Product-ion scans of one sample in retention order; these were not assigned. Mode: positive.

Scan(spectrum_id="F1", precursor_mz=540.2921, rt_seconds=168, mzs=[120.0816, 187.1079, 198.1118, 212.1272, 216.1231, 229.1181, 230.1377, 234.1342, 263.1750, 291.1703, 293.1863, 311.1761, 311.1957, 359.1962, 456.2484, 457.2522, 468.2480, 486.2584], intensities=[34, 31, 53, 75, 100, 46, 33, 39, 98, 42, 28, 48, 47, 27, 60, 28, 28, 34])

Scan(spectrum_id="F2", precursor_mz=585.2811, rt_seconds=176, mzs=[116.0697, 120.0791, 136.0748, 162.0918, 213.1242, 282.0748, 310.1058, 311.1083, 495.2389, 539.2380, 540.2424, 541.2443, 583.2943, 585.2872], intensities=[3, 4, 3, 3, 5, 16, 15, 3, 2, 100, 35, 5, 11, 9])

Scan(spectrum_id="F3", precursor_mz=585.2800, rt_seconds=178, mzs=[116.0693, 136.0759, 159.0907, 199.1809, 213.1220, 266.0808, 282.0763, 283.0782, 310.1058, 311.1073, 364.1660, 370.1295, 521.2343, 539.2382, 540.2415, 541.2474, 583.2943, 585.2813], intensities=[4, 4, 2, 5, 4, 2, 14, 3, 19, 2, 2, 2, 3, 100, 33, 5, 10, 8])

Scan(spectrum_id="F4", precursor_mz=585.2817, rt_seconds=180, mzs=[282.0755, 310.1068, 325.1561, 521.2327, 539.2383, 540.2411, 541.2493, 585.2819], intensities=[17, 16, 3, 2, 100, 42, 6, 12])

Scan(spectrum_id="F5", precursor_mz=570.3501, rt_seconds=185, mzs=[86.0977, 116.0703, 120.0815, 128.1082, 147.0775, 166.0862, 213.1225, 213.1617, 215.1382, 230.1135, 243.1330, 244.1358, 282.0771, 339.2038, 356.2177, 455.2852, 539.2391, 540.2441], intensities=[12, 7, 7, 9, 7, 10, 34, 9, 42, 8, 100, 15, 8, 7, 41, 12, 40, 17])

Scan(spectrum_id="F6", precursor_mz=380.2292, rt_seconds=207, mzs=[119.0366, 136.0613, 137.0639, 152.0571, 211.0655, 227.1635, 344.2131, 348.2042, 380.2297], intensities=[3, 100, 5, 18, 3, 3, 3, 8, 14])

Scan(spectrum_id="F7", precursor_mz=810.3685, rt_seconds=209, mzs=[86.0972, 120.0812, 155.0809, 156.0850, 185.0927, 213.0847, 223.1080, 235.1063, 263.1039, 264.1024, 270.1095, 320.1601, 321.1624, 417.1892, 435.1871, 436.1925, 491.2144, 810.3694], intensities=[7, 5, 15, 4, 3, 9, 5, 5, 10, 4, 5, 100, 13, 3, 17, 4, 16, 16])

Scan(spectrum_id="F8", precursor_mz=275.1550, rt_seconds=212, mzs=[96.0750, 119.0337, 129.0788, 132.9679, 136.0615, 137.0607, 143.0767, 146.0836, 154.1187, 159.0680, 168.1385, 174.9659, 184.1343, 202.0840, 215.1297, 217.0839, 235.0936, 258.1506], intensities=[5, 6, 14, 5, 100, 8, 13, 6, 5, 11, 5, 5, 6, 7, 5, 10, 6, 19])

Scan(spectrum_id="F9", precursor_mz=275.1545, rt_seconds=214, mzs=[98.9760, 106.0685, 132.9562, 136.0614, 137.0703, 143.0765, 156.1012, 157.0901, 159.0697, 172.0770, 186.0909, 196.0778, 197.0512, 199.0691, 202.0884, 211.0651, 258.1500, 259.1489], intensities=[11, 6, 6, 100, 7, 9, 9, 8, 27, 14, 6, 9, 7, 9, 6, 7, 16, 6])

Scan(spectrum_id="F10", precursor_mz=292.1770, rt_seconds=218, mzs=[104.0707, 110.0367, 119.0344, 135.0354, 136.0621, 152.0546, 152.0861, 160.0768, 167.0528, 198.0882, 211.0644, 214.0808, 229.0756, 257.0714, 275.2034, 276.1812, 290.1438, 292.1766], intensities=[4, 4, 8, 8, 100, 12, 5, 7, 4, 4, 16, 5, 7, 5, 5, 11, 4, 43])

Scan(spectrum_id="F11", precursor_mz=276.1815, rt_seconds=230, mzs=[92.0565, 98.9749, 119.0350, 136.0618, 143.0818, 156.1737, 157.9782, 173.9618, 175.0850, 184.1666, 191.0821, 196.0749, 210.0882, 232.1536, 258.1552, 258.2046, 260.1631, 276.1841], intensities=[3, 7, 5, 100, 3, 3, 3, 3, 4, 3, 2, 3, 3, 3, 4, 11, 3, 20])

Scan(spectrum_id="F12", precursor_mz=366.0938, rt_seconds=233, mzs=[116.0698, 132.0716, 136.0623, 152.0592, 160.0679, 182.0827, 186.0311, 210.0784, 211.0824, 261.1637, 282.0978, 284.1816, 297.1241, 328.2278, 346.2364, 350.1970, 364.2492, 366.0937], intensities=[10, 15, 20, 20, 9, 12, 8, 11, 16, 14, 9, 10, 10, 9, 15, 8, 10, 100])

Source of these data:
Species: Pseudomonas aeruginosa
MS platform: impact
Strain: PAO1
Medium: Soothill artificial sputum medium
Porcine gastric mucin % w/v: 0.5
Setting: static 24-well plate, 37 C
Time: 72 h
Dataset: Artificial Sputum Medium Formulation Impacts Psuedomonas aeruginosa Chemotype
